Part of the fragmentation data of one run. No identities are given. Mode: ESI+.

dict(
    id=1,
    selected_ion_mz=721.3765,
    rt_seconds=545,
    mz_values=[115.078, 117.090, 133.088, 179.104, 187.147, 203.180, 211.034, 228.126, 249.130, 251.198, 261.107, 337.102, 365.133, 409.262, 413.285, 459.333, 701.493, 718.373, 718.467, 719.476, 719.524, 721.379],
    intensity_values=[7, 11, 18, 8, 7, 8, 7, 7, 7, 7, 7, 32, 13, 8, 9, 7, 7, 8, 13, 18, 19, 100]
)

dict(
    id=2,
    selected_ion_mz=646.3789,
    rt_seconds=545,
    mz_values=[193.012, 205.078, 221.009, 239.016, 249.002, 249.150, 267.013, 285.021, 293.015, 311.000, 313.023, 329.013, 337.106, 341.084, 365.134, 367.142, 369.081, 473.344, 643.390, 643.466, 644.397, 644.475],
    intensity_values=[7, 6, 7, 9, 5, 7, 28, 7, 6, 6, 6, 6, 31, 14, 18, 7, 6, 5, 100, 22, 56, 13]
)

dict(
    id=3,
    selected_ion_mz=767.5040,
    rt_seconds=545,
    mz_values=[169.084, 174.148, 175.073, 203.108, 224.096, 241.102, 277.215, 288.996, 309.042, 327.224, 337.100, 338.107, 365.136, 407.204, 445.314, 449.232, 449.318, 451.235, 746.537, 765.506, 765.541, 767.505],
    intensity_values=[8, 12, 10, 8, 8, 8, 8, 8, 8, 13, 30, 12, 12, 8, 8, 9, 9, 10, 9, 14, 16, 100]
)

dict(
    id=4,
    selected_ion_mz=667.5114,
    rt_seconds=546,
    mz_values=[95.086, 169.119, 177.109, 189.112, 213.174, 223.163, 235.029, 236.210, 304.187, 325.204, 328.232, 353.070, 357.262, 365.134, 366.131, 366.180, 437.243, 447.341, 597.423, 606.384, 665.436, 667.514],
    intensity_values=[6, 6, 6, 7, 5, 7, 5, 5, 5, 15, 6, 5, 27, 43, 5, 7, 6, 6, 7, 7, 95, 100]
)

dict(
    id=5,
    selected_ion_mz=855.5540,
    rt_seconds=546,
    mz_values=[184.070, 189.108, 209.119, 275.160, 283.259, 283.307, 294.214, 295.205, 365.135, 381.280, 425.159, 503.345, 513.361, 527.298, 540.382, 563.358, 627.453, 659.443, 852.698, 853.448, 853.547, 855.558],
    intensity_values=[8, 8, 10, 7, 21, 8, 12, 7, 10, 11, 8, 7, 9, 9, 9, 7, 8, 7, 7, 27, 17, 100]
)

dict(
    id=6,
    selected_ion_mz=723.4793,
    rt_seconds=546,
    mz_values=[157.123, 195.130, 199.131, 207.122, 215.111, 233.177, 239.148, 265.161, 273.206, 323.089, 332.995, 337.098, 365.133, 366.165, 367.104, 407.289, 597.408, 666.324, 721.374, 721.457, 721.506, 723.476],
    intensity_values=[36, 11, 12, 11, 12, 28, 13, 11, 12, 20, 12, 12, 34, 12, 17, 11, 11, 19, 86, 24, 13, 100]
)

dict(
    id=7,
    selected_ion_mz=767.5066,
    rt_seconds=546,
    mz_values=[180.991, 197.113, 233.175, 265.160, 283.255, 291.195, 327.224, 337.070, 337.108, 338.104, 349.201, 353.265, 365.142, 371.213, 407.330, 449.323, 450.241, 450.331, 451.331, 455.336, 765.462, 767.503],
    intensity_values=[11, 7, 7, 7, 11, 8, 8, 9, 19, 8, 8, 7, 20, 8, 9, 16, 7, 14, 7, 7, 7, 100]
)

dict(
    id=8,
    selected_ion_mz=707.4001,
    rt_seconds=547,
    mz_values=[233.174, 316.998, 337.105, 338.105, 357.063, 357.260, 365.136, 366.138, 371.237, 447.137, 447.288, 528.449, 563.382, 572.389, 577.253, 621.427, 651.333, 652.334, 704.537, 705.384, 705.451, 707.395],
    intensity_values=[4, 10, 9, 5, 5, 5, 100, 19, 5, 6, 5, 4, 6, 4, 5, 5, 4, 4, 7, 42, 17, 51]
)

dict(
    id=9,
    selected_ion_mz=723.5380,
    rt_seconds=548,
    mz_values=[117.091, 175.139, 215.177, 233.176, 244.160, 251.177, 271.276, 291.213, 308.242, 309.218, 309.916, 337.102, 365.136, 371.229, 407.299, 447.287, 465.341, 483.352, 553.418, 556.417, 721.376, 721.483],
    intensity_values=[21, 16, 9, 27, 27, 15, 11, 25, 11, 9, 8, 34, 14, 11, 10, 12, 13, 20, 11, 11, 100, 18]
)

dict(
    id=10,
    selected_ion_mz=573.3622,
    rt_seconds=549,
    mz_values=[95.047, 165.013, 167.033, 179.110, 183.034, 193.014, 211.022, 215.009, 227.088, 232.067, 233.078, 239.018, 243.216, 245.077, 257.027, 258.031, 261.106, 275.036, 326.195, 337.105, 365.139, 571.405],
    intensity_values=[7, 11, 10, 5, 6, 6, 35, 5, 7, 6, 6, 23, 5, 5, 100, 22, 6, 13, 6, 31, 10, 8]
)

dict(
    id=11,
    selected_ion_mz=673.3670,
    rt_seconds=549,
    mz_values=[117.089, 163.073, 293.024, 305.134, 309.276, 333.248, 352.142, 371.223, 379.215, 407.206, 407.742, 408.212, 499.237, 543.193, 543.231, 571.283, 617.304, 618.303, 619.305, 640.474, 671.431, 673.368],
    intensity_values=[2, 3, 3, 2, 2, 2, 3, 3, 2, 37, 2, 9, 3, 2, 7, 3, 10, 3, 2, 2, 3, 100]
)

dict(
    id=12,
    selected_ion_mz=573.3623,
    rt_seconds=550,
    mz_values=[165.017, 171.027, 183.030, 211.020, 227.091, 239.017, 243.015, 257.029, 337.106, 365.133],
    intensity_values=[10, 25, 15, 10, 6, 18, 9, 100, 9, 7]
)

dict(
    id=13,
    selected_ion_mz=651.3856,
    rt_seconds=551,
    mz_values=[207.005, 211.094, 278.989, 297.000, 335.054, 337.103, 338.104, 339.107, 649.430],
    intensity_values=[7, 5, 35, 4, 8, 100, 12, 7, 4]
)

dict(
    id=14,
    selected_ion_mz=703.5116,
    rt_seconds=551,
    mz_values=[115.074, 117.092, 157.122, 163.075, 175.134, 233.174, 291.216, 365.137, 369.083, 377.329, 425.145, 429.275, 447.291, 523.449, 540.461, 541.464, 542.442, 543.445, 558.413, 687.498, 701.444, 703.506],
    intensity_values=[22, 24, 13, 10, 15, 16, 9, 23, 7, 12, 6, 7, 6, 9, 100, 25, 96, 30, 7, 7, 26, 12]
)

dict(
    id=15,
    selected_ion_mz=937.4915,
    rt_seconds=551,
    mz_values=[147.121, 155.109, 177.158, 230.160, 283.258, 301.156, 355.282, 365.129, 367.132, 395.365, 473.358, 581.321, 593.336, 595.339, 596.344, 597.351, 623.353, 665.456, 821.611, 921.655, 934.644, 935.659],
    intensity_values=[8, 7, 6, 8, 9, 7, 8, 9, 10, 9, 8, 9, 13, 100, 37, 15, 11, 6, 7, 7, 11, 8]
)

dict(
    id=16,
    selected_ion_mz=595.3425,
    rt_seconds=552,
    mz_values=[173.133, 199.132, 419.190, 463.195, 465.215, 465.237, 481.208, 537.263, 538.276, 539.280, 540.287, 593.247, 593.328, 593.409, 595.340],
    intensity_values=[5, 23, 4, 5, 8, 9, 11, 27, 14, 19, 7, 4, 100, 8, 77]
)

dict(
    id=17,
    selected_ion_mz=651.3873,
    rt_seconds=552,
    mz_values=[207.004, 232.987, 250.993, 260.976, 278.988, 279.991, 296.999, 298.002, 335.053, 337.104, 338.105, 339.110, 353.062, 409.125, 649.429],
    intensity_values=[12, 6, 9, 5, 54, 4, 19, 5, 16, 100, 20, 5, 12, 7, 5]
)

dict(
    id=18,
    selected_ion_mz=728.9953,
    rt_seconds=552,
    mz_values=[115.077, 117.090, 175.134, 186.122, 233.175, 244.165, 291.217, 302.208, 331.213, 365.132, 371.229, 389.253, 390.253, 447.292, 505.341, 506.338, 621.409, 679.449, 726.008, 726.475, 727.478, 728.998],
    intensity_values=[11, 24, 30, 27, 15, 15, 20, 12, 10, 14, 12, 20, 10, 23, 12, 14, 17, 18, 12, 29, 22, 100]
)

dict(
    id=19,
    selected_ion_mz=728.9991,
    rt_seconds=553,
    mz_values=[117.091, 157.121, 175.133, 186.124, 215.145, 233.172, 244.167, 291.221, 313.196, 331.206, 389.252, 390.265, 447.287, 503.318, 505.334, 563.379, 621.409, 679.458, 726.472, 726.520, 727.476, 729.000],
    intensity_values=[21, 21, 31, 40, 18, 32, 17, 18, 19, 13, 27, 13, 40, 16, 27, 20, 12, 20, 33, 16, 21, 100]
)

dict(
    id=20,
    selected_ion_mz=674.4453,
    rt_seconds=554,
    mz_values=[117.092, 151.073, 156.106, 223.059, 251.127, 277.068, 305.064, 323.075, 324.081, 333.128, 337.098, 351.138, 365.132, 379.139, 380.144, 381.177, 407.210, 408.209, 435.202, 436.201, 672.443, 672.491],
    intensity_values=[10, 7, 7, 8, 9, 15, 100, 79, 17, 10, 14, 10, 19, 45, 10, 7, 24, 8, 26, 14, 15, 15]
)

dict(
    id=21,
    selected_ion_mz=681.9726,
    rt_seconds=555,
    mz_values=[117.090, 200.123, 337.102, 338.110, 365.137, 366.135, 679.399, 680.404],
    intensity_values=[5, 4, 27, 7, 54, 14, 100, 48]
)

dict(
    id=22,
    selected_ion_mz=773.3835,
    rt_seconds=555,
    mz_values=[121.100, 149.059, 175.091, 217.102, 233.070, 293.216, 337.108, 341.217, 365.135, 389.259, 457.298, 457.343, 489.159, 699.293, 718.320, 753.572, 769.507, 770.597, 771.465, 771.528, 771.612, 773.385],
    intensity_values=[8, 9, 8, 7, 7, 7, 12, 8, 10, 12, 7, 7, 8, 17, 8, 7, 10, 10, 7, 7, 9, 100]
)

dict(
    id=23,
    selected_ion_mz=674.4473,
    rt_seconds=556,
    mz_values=[133.088, 205.086, 223.059, 249.074, 277.071, 295.081, 305.063, 323.076, 324.076, 333.127, 337.104, 339.069, 351.137, 365.134, 379.139, 380.151, 407.199, 408.216, 429.236, 430.250, 435.194, 436.203],
    intensity_values=[12, 13, 12, 17, 30, 23, 100, 89, 12, 31, 32, 11, 17, 29, 52, 15, 34, 11, 13, 12, 14, 11]
)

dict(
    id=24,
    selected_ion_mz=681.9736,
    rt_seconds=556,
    mz_values=[157.122, 203.129, 337.103, 338.103, 365.136, 366.136, 367.142, 401.214, 679.403, 680.403],
    intensity_values=[5, 5, 14, 6, 50, 12, 5, 5, 100, 28]
)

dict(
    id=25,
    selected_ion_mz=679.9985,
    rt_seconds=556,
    mz_values=[95.090, 115.073, 203.127, 215.023, 233.175, 279.179, 307.223, 327.145, 337.101, 338.109, 339.105, 365.134, 366.134, 407.294, 417.237, 468.311, 507.364, 575.341, 591.362, 664.609, 677.416, 678.395],
    intensity_values=[5, 4, 12, 4, 6, 5, 5, 5, 54, 14, 5, 100, 24, 7, 4, 6, 4, 5, 5, 5, 13, 7]
)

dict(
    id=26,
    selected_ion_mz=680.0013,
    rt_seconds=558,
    mz_values=[175.133, 177.110, 197.117, 203.123, 215.172, 233.172, 238.163, 261.169, 303.043, 316.293, 337.105, 338.105, 365.133, 366.142, 395.807, 401.213, 509.404, 559.356, 589.355, 662.607, 677.382, 677.450],
    intensity_values=[8, 9, 7, 8, 7, 11, 6, 13, 6, 7, 65, 14, 100, 24, 6, 6, 9, 7, 6, 8, 15, 19]
)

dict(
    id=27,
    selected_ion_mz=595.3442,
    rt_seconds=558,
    mz_values=[107.084, 162.137, 163.140, 170.057, 200.134, 207.173, 241.042, 257.025, 258.031, 265.220, 297.288, 309.281, 409.146, 465.206, 483.207, 521.272, 539.280, 540.280, 541.293, 593.398, 593.438, 595.344],
    intensity_values=[2, 1, 2, 1, 2, 2, 2, 3, 4, 2, 2, 4, 2, 3, 2, 1, 15, 5, 2, 2, 2, 100]
)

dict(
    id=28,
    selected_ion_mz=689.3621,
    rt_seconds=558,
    mz_values=[115.076, 173.113, 187.026, 197.009, 197.075, 215.021, 299.145, 317.240, 319.116, 361.194, 395.203, 423.229, 479.259, 480.264, 497.262, 528.464, 545.311, 633.290, 686.476, 687.428, 687.480, 689.359],
    intensity_values=[12, 7, 11, 8, 8, 7, 10, 7, 9, 10, 9, 9, 51, 12, 15, 12, 13, 17, 9, 22, 26, 100]
)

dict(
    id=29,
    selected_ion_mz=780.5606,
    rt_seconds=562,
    mz_values=[113.063, 133.089, 151.112, 175.135, 184.073, 196.063, 199.111, 205.205, 227.138, 239.150, 243.185, 309.284, 337.103, 359.182, 365.122, 465.380, 472.336, 699.498, 777.403, 778.399, 778.581, 780.559],
    intensity_values=[10, 14, 15, 8, 10, 8, 9, 10, 10, 8, 8, 15, 12, 10, 12, 9, 8, 11, 19, 13, 14, 100]
)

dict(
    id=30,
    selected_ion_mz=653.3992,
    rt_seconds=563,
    mz_values=[90.977, 123.084, 125.095, 211.091, 213.144, 235.165, 303.267, 311.295, 312.303, 337.102, 338.110, 397.285, 577.399, 585.408, 586.420, 587.399, 607.396, 608.387, 650.492, 651.398, 651.452, 651.489],
    intensity_values=[5, 7, 6, 5, 5, 5, 6, 12, 5, 100, 11, 5, 7, 35, 25, 5, 9, 6, 8, 9, 13, 11]
)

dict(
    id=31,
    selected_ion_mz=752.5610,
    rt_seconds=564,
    mz_values=[99.079, 115.072, 117.091, 157.088, 157.120, 159.136, 175.133, 186.125, 215.165, 231.164, 233.173, 244.164, 270.706, 291.216, 292.223, 309.224, 407.298, 425.307, 447.296, 563.371, 679.468, 752.557],
    intensity_values=[9, 13, 52, 9, 21, 12, 100, 14, 9, 9, 45, 28, 9, 40, 10, 14, 18, 13, 21, 13, 10, 13]
)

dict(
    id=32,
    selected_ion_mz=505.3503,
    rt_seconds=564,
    mz_values=[109.098, 137.093, 139.108, 153.051, 164.153, 186.134, 193.079, 199.135, 200.136, 251.123, 262.218, 303.197, 309.280, 310.282, 332.183, 337.101, 349.363, 366.129, 440.344, 449.280, 503.354, 505.345],
    intensity_values=[5, 5, 6, 4, 5, 4, 5, 5, 7, 5, 4, 6, 31, 6, 4, 7, 5, 4, 6, 5, 7, 100]
)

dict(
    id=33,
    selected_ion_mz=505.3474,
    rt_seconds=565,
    mz_values=[109.063, 109.096, 125.058, 151.094, 165.088, 177.087, 177.160, 199.004, 199.131, 205.088, 208.058, 217.145, 233.185, 299.271, 310.271, 324.204, 327.288, 388.218, 484.377, 489.349, 505.352],
    intensity_values=[9, 8, 9, 11, 8, 7, 6, 5, 17, 9, 6, 7, 11, 8, 13, 6, 5, 5, 11, 7, 100]
)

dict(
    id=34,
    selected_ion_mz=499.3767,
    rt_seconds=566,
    mz_values=[121.099, 150.139, 151.080, 163.071, 167.067, 167.109, 197.120, 209.127, 211.140, 227.127, 235.152, 252.883, 253.196, 287.145, 304.199, 308.162, 333.189, 459.320, 464.317, 477.332, 497.357, 499.374],
    intensity_values=[4, 5, 6, 5, 3, 9, 4, 4, 3, 3, 4, 3, 4, 5, 5, 4, 3, 3, 4, 3, 11, 100]
)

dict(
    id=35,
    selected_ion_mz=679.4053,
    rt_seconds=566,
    mz_values=[123.080, 123.120, 155.109, 177.090, 227.132, 233.150, 241.190, 265.175, 337.104, 338.110, 361.233, 365.135, 366.145, 367.137, 368.135, 489.361, 553.364, 647.428, 659.385, 677.392, 677.460, 679.403],
    intensity_values=[9, 13, 9, 9, 12, 9, 9, 9, 30, 15, 9, 96, 19, 16, 9, 10, 9, 12, 14, 29, 22, 100]
)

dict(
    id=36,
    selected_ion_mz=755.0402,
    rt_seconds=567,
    mz_values=[115.076, 117.090, 157.124, 175.132, 186.123, 215.143, 233.175, 244.164, 273.186, 291.216, 331.214, 349.256, 389.246, 407.299, 447.287, 465.349, 505.333, 563.381, 621.423, 679.453, 737.504, 755.043],
    intensity_values=[20, 65, 31, 100, 29, 19, 69, 15, 16, 36, 17, 22, 18, 21, 33, 19, 30, 21, 20, 16, 22, 18]
)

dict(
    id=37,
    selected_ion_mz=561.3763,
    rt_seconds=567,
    mz_values=[111.083, 112.119, 197.128, 204.151, 221.115, 254.063, 255.240, 262.127, 282.276, 283.080, 307.189, 336.212, 336.272, 398.350, 415.264, 416.262, 449.215, 505.362, 545.408, 558.445, 559.417, 561.372],
    intensity_values=[11, 8, 10, 7, 7, 8, 12, 7, 8, 8, 19, 7, 8, 8, 8, 8, 7, 6, 8, 6, 17, 100]
)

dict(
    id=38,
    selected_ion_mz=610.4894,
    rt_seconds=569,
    mz_values=[93.075, 133.088, 133.098, 151.112, 245.224, 261.133, 261.184, 262.250, 311.293, 312.299, 313.308, 373.284, 523.354, 542.353, 591.482, 607.463],
    intensity_values=[4, 7, 8, 4, 4, 6, 5, 7, 100, 14, 5, 4, 4, 4, 4, 4]
)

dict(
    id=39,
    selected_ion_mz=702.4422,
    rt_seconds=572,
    mz_values=[175.130, 221.007, 223.022, 249.003, 251.019, 267.014, 276.999, 295.008, 296.010, 313.019, 314.024, 351.071, 369.079, 370.091, 425.144, 426.144, 702.453],
    intensity_values=[5, 5, 23, 16, 7, 13, 8, 100, 8, 56, 14, 7, 28, 4, 6, 6, 8]
)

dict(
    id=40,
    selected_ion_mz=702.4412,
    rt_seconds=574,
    mz_values=[223.023, 249.003, 251.017, 267.014, 276.997, 293.068, 295.007, 296.013, 313.018, 314.020, 351.069, 369.081, 370.086, 425.141, 481.212, 699.478, 702.438],
    intensity_values=[13, 13, 5, 13, 7, 5, 100, 8, 65, 7, 10, 23, 8, 11, 5, 5, 5]
)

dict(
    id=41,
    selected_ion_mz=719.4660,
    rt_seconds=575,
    mz_values=[236.998, 246.990, 255.014, 264.996, 283.008, 311.009, 311.077, 321.059, 329.016, 337.104, 339.065, 339.145, 367.139, 395.131, 423.198, 424.200, 497.273, 525.273, 531.368, 667.334, 717.485, 719.469],
    intensity_values=[9, 6, 6, 19, 8, 10, 15, 11, 9, 11, 9, 6, 22, 7, 18, 7, 10, 8, 18, 7, 8, 100]
)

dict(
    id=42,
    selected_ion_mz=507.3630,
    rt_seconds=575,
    mz_values=[109.101, 133.099, 139.179, 148.119, 149.128, 164.116, 193.137, 195.097, 197.136, 233.180, 235.130, 251.120, 314.279, 341.166, 355.278, 395.242, 432.240, 486.977, 489.496, 505.328, 505.385, 507.362],
    intensity_values=[8, 9, 7, 9, 9, 8, 9, 8, 9, 9, 9, 7, 8, 7, 15, 15, 7, 7, 8, 13, 8, 100]
)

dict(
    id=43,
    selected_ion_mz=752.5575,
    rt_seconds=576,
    mz_values=[115.075, 117.090, 157.120, 185.132, 213.109, 214.136, 223.131, 233.169, 283.185, 291.212, 315.284, 321.241, 387.232, 447.304, 449.332, 619.400, 672.481, 749.395, 749.471, 749.531, 750.560, 752.555],
    intensity_values=[100, 85, 61, 37, 38, 38, 38, 89, 39, 48, 38, 47, 40, 42, 39, 54, 46, 57, 56, 48, 66, 79]
)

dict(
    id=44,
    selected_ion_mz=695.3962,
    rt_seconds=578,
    mz_values=[97.101, 151.095, 175.110, 189.114, 209.116, 243.207, 264.241, 267.154, 311.293, 391.135, 410.228, 483.362, 507.365, 519.250, 521.265, 563.394, 593.326, 621.314, 692.466, 693.377, 693.451, 695.399],
    intensity_values=[6, 5, 5, 6, 8, 5, 6, 5, 7, 6, 5, 6, 7, 6, 9, 7, 14, 9, 9, 9, 32, 100]
)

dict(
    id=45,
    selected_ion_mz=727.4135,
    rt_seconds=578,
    mz_values=[93.095, 209.118, 227.128, 251.023, 295.006, 337.097, 425.144, 429.254, 462.252, 491.189, 533.308, 653.340, 668.327, 671.346, 671.391, 672.339, 723.395, 724.386, 724.974, 725.407, 725.526, 727.414],
    intensity_values=[4, 4, 5, 4, 7, 6, 5, 5, 4, 5, 5, 4, 4, 11, 6, 4, 6, 17, 6, 14, 10, 100]
)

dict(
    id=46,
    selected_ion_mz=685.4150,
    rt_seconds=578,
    mz_values=[175.132, 177.020, 180.044, 183.029, 221.010, 221.183, 223.019, 227.127, 249.003, 255.150, 267.011, 279.018, 283.157, 295.010, 297.021, 313.019, 314.028, 315.035, 316.029, 369.079, 624.369, 683.452],
    intensity_values=[13, 12, 12, 9, 19, 9, 36, 19, 39, 10, 25, 10, 10, 100, 93, 19, 17, 58, 11, 15, 10, 13]
)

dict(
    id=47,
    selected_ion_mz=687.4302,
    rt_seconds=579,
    mz_values=[179.034, 207.025, 211.021, 213.105, 221.011, 225.043, 227.125, 251.022, 255.015, 267.012, 279.019, 280.126, 295.005, 297.022, 298.028, 301.016, 315.035, 316.034, 427.156, 684.493, 685.511, 687.430],
    intensity_values=[5, 7, 5, 5, 6, 8, 6, 6, 6, 6, 8, 4, 17, 100, 9, 9, 58, 6, 5, 5, 5, 9]
)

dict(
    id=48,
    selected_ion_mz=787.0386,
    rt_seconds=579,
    mz_values=[117.089, 157.102, 175.128, 186.121, 215.151, 233.172, 244.163, 273.184, 313.197, 389.255, 447.285, 448.293, 483.378, 505.334, 563.371, 564.375, 679.461, 737.507, 784.060, 784.560, 785.063, 787.041],
    intensity_values=[23, 12, 13, 29, 11, 17, 14, 12, 12, 14, 25, 14, 11, 14, 19, 10, 22, 12, 18, 43, 12, 100]
)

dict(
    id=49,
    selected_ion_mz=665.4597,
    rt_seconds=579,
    mz_values=[114.143, 131.082, 167.100, 277.214, 313.230, 325.207, 337.100, 365.141, 390.295, 409.217, 410.211, 455.363, 467.345, 477.356, 493.360, 505.337, 507.370, 599.431, 621.399, 663.400, 663.476, 665.460],
    intensity_values=[8, 7, 7, 8, 11, 10, 7, 10, 7, 16, 8, 13, 8, 17, 8, 8, 8, 20, 8, 41, 44, 100]
)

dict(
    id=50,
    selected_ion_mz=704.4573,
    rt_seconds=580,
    mz_values=[223.026, 225.039, 249.001, 267.012, 269.030, 295.007, 297.023, 298.027, 313.019, 315.034, 316.039, 323.074, 333.042, 365.135, 369.079, 371.094, 427.158, 651.331, 701.458],
    intensity_values=[7, 17, 10, 8, 5, 24, 100, 16, 17, 93, 9, 7, 6, 5, 4, 22, 15, 8, 7]
)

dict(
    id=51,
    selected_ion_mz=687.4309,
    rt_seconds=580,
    mz_values=[135.116, 207.029, 223.024, 225.037, 227.126, 251.022, 255.014, 269.028, 279.012, 295.007, 297.023, 298.022, 301.019, 313.019, 315.034, 316.036, 323.077, 371.092, 383.210, 387.233, 427.160, 510.387],
    intensity_values=[5, 5, 10, 18, 7, 7, 7, 24, 7, 12, 100, 19, 12, 7, 84, 23, 5, 14, 5, 6, 13, 5]
)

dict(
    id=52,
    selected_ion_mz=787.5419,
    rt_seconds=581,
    mz_values=[117.090, 175.132, 186.126, 206.138, 215.144, 233.174, 235.159, 244.162, 291.214, 389.252, 447.290, 503.317, 505.332, 563.379, 621.415, 622.423, 679.457, 680.459, 737.505, 784.064, 784.563, 787.545],
    intensity_values=[45, 50, 43, 25, 28, 61, 21, 29, 25, 49, 32, 23, 40, 49, 40, 20, 28, 21, 23, 27, 46, 100]
)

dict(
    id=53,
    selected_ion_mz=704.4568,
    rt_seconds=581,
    mz_values=[223.026, 225.040, 249.001, 251.018, 269.027, 295.009, 296.015, 297.024, 298.027, 313.017, 315.034, 316.041, 323.073, 333.037, 337.104, 353.087, 365.131, 371.097, 379.135, 425.145, 651.335, 702.460],
    intensity_values=[7, 12, 11, 5, 5, 20, 5, 100, 9, 19, 91, 11, 5, 5, 15, 6, 9, 14, 4, 5, 8, 5]
)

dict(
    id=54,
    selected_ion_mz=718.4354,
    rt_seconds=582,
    mz_values=[237.002, 239.093, 255.012, 264.994, 267.084, 283.261, 293.064, 295.153, 311.000, 311.081, 321.060, 321.130, 323.149, 324.147, 339.069, 349.129, 367.138, 397.222, 423.202, 424.200, 497.271, 525.272],
    intensity_values=[23, 43, 9, 17, 22, 14, 13, 28, 13, 12, 11, 11, 52, 15, 26, 24, 24, 21, 100, 45, 34, 17]
)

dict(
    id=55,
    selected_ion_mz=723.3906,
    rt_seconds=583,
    mz_values=[93.070, 117.089, 149.057, 227.126, 283.264, 301.138, 315.027, 333.034, 337.104, 338.103, 413.266, 414.262, 424.209, 429.273, 593.251, 593.327, 621.316, 621.420, 667.328, 668.327, 721.415, 723.389],
    intensity_values=[4, 4, 7, 4, 7, 8, 4, 6, 87, 4, 40, 4, 4, 4, 5, 5, 8, 4, 11, 6, 21, 100]
)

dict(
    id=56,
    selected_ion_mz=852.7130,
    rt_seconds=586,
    mz_values=[135.118, 177.114, 187.075, 194.086, 207.098, 215.021, 265.175, 283.261, 284.270, 310.277, 360.982, 438.338, 443.344, 505.366, 507.372, 655.494, 807.996, 815.568, 849.600, 850.645, 850.699, 852.709],
    intensity_values=[5, 12, 5, 5, 6, 13, 4, 100, 14, 5, 5, 5, 5, 5, 9, 5, 5, 5, 6, 5, 5, 23]
)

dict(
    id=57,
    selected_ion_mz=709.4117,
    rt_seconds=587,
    mz_values=[89.061, 121.064, 175.134, 211.092, 211.175, 297.019, 315.031, 337.101, 338.116, 338.207, 365.133, 366.131, 372.106, 391.232, 521.378, 579.287, 653.345, 654.353, 706.857, 707.400, 707.473, 709.410],
    intensity_values=[2, 2, 3, 3, 3, 4, 2, 7, 3, 2, 27, 7, 2, 2, 2, 2, 11, 7, 2, 6, 15, 100]
)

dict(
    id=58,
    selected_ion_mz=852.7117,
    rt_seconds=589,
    mz_values=[117.089, 126.102, 191.161, 227.232, 241.173, 275.202, 277.217, 283.261, 284.265, 349.237, 365.147, 437.335, 483.378, 629.558, 677.606, 728.535, 808.002, 835.641, 849.508, 849.560, 850.677, 852.710],
    intensity_values=[6, 7, 5, 8, 6, 6, 13, 100, 18, 7, 6, 8, 11, 6, 6, 7, 9, 6, 8, 7, 7, 45]
)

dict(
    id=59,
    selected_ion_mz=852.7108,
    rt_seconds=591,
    mz_values=[115.073, 133.090, 153.125, 173.119, 177.109, 227.127, 283.262, 284.265, 285.272, 311.256, 327.288, 338.110, 489.388, 507.363, 535.393, 849.452, 849.557, 850.609, 852.711],
    intensity_values=[4, 5, 4, 4, 9, 8, 100, 11, 5, 4, 6, 6, 5, 5, 5, 5, 4, 6, 12]
)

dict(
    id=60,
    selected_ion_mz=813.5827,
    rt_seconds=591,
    mz_values=[117.089, 157.122, 175.133, 176.137, 186.126, 215.145, 233.173, 234.185, 244.174, 273.186, 291.213, 291.236, 389.250, 447.293, 448.291, 540.374, 563.377, 621.414, 679.463, 737.495, 811.646, 813.580],
    intensity_values=[52, 18, 84, 16, 17, 53, 100, 20, 18, 25, 18, 25, 17, 30, 16, 17, 42, 22, 20, 19, 18, 51]
)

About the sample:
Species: Homo sapiens
MS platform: maXis
Study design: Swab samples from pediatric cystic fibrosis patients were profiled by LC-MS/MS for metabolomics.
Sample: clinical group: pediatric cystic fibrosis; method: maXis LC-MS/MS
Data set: Pediatric CF samples
Repository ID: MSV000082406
